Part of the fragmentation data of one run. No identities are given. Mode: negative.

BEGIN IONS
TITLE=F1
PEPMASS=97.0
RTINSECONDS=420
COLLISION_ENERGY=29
52.7 5
96.7 100
END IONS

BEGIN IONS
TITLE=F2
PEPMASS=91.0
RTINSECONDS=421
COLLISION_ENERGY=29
61.0 1
90.7 100
END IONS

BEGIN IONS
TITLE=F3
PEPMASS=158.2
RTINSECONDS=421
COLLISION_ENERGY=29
96.9 1
111.1 1
111.8 1
113.0 2
138.9 2
158.0 100
END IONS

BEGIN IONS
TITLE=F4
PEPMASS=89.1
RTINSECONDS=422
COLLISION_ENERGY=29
87.8 8
88.7 100
END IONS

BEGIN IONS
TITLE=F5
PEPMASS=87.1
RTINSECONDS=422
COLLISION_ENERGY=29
85.8 7
86.9 100
END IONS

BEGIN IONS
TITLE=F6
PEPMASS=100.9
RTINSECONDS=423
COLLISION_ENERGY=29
75.0 1
76.0 1
81.8 3
100.7 100
END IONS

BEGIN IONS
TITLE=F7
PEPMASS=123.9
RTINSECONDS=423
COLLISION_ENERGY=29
59.9 3
61.6 100
79.0 17
79.8 79
103.9 4
104.9 11
105.9 4
123.9 41
END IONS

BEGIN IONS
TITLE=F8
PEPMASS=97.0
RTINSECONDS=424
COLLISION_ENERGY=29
52.7 3
96.7 100
END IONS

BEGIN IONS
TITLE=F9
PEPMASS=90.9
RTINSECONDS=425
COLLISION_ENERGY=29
59.9 1
90.7 100
END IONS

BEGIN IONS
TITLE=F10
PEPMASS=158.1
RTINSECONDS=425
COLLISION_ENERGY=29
111.9 2
112.9 2
139.0 2
140.2 1
141.2 1
158.0 100
END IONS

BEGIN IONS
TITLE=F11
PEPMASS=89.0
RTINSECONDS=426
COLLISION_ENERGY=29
87.8 8
88.8 100
END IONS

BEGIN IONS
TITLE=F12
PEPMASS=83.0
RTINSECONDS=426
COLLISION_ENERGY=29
81.9 3
82.8 100
END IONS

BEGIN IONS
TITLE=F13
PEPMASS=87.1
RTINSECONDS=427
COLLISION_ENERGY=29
86.6 100
END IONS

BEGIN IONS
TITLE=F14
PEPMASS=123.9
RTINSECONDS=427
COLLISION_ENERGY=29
59.8 2
61.7 100
78.9 11
79.6 71
91.6 3
103.7 2
104.9 10
105.8 5
123.9 44
END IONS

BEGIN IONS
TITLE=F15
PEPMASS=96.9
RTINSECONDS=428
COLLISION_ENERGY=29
52.7 2
96.9 100
END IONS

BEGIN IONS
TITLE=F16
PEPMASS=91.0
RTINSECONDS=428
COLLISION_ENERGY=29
60.0 1
61.0 1
88.9 1
90.7 100
END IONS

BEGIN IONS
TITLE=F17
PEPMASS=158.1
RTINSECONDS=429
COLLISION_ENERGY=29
111.8 3
112.9 3
114.0 1
114.9 1
138.8 3
140.8 1
158.0 100
END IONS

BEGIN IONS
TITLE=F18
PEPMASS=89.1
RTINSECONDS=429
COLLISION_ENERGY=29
70.9 1
88.9 100
END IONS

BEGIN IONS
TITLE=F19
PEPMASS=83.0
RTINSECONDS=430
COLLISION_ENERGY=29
82.7 100
END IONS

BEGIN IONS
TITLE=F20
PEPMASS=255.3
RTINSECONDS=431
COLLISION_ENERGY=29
88.9 3
178.7 2
183.0 7
191.1 3
191.9 9
193.1 2
196.3 2
210.4 9
211.4 9
215.1 2
217.0 10
225.9 2
228.7 2
230.9 12
234.0 8
236.1 4
237.1 40
238.2 10
240.1 5
241.5 11
242.9 3
245.2 9
247.0 6
249.0 5
255.2 100
END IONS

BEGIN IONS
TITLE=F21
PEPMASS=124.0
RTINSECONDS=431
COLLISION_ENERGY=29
61.7 100
79.0 21
79.8 68
104.0 2
104.9 7
105.8 2
123.9 47
END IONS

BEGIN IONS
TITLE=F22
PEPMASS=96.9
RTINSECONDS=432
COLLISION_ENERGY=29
52.6 3
96.8 100
END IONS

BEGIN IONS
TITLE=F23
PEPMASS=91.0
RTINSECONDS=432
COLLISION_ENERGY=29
88.8 1
90.8 100
END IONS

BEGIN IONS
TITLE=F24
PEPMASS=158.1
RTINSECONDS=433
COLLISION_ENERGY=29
96.9 1
110.9 1
112.8 3
128.9 1
139.0 3
158.1 100
END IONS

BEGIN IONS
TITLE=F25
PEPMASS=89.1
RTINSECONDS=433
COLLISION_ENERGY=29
70.9 1
75.9 1
88.7 100
END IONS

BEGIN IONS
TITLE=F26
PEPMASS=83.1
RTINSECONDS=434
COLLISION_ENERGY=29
82.7 100
END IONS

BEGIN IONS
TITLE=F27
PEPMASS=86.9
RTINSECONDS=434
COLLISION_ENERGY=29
85.9 13
86.7 100
END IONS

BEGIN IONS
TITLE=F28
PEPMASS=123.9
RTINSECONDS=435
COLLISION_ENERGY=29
61.7 100
79.0 14
79.7 61
104.3 5
105.0 6
105.8 3
123.8 41
END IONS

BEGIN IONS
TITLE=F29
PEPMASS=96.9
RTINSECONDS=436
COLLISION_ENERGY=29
52.7 3
96.7 100
END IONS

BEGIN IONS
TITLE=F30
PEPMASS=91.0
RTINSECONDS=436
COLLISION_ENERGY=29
90.6 100
END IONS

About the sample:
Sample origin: Nicotiana tabacum
Material: leaf
Strain: White Burley
Method: LC-MS negative ion mode, Thermo LTQ
Dataset: M-CMV infected Nicotiana tabacum
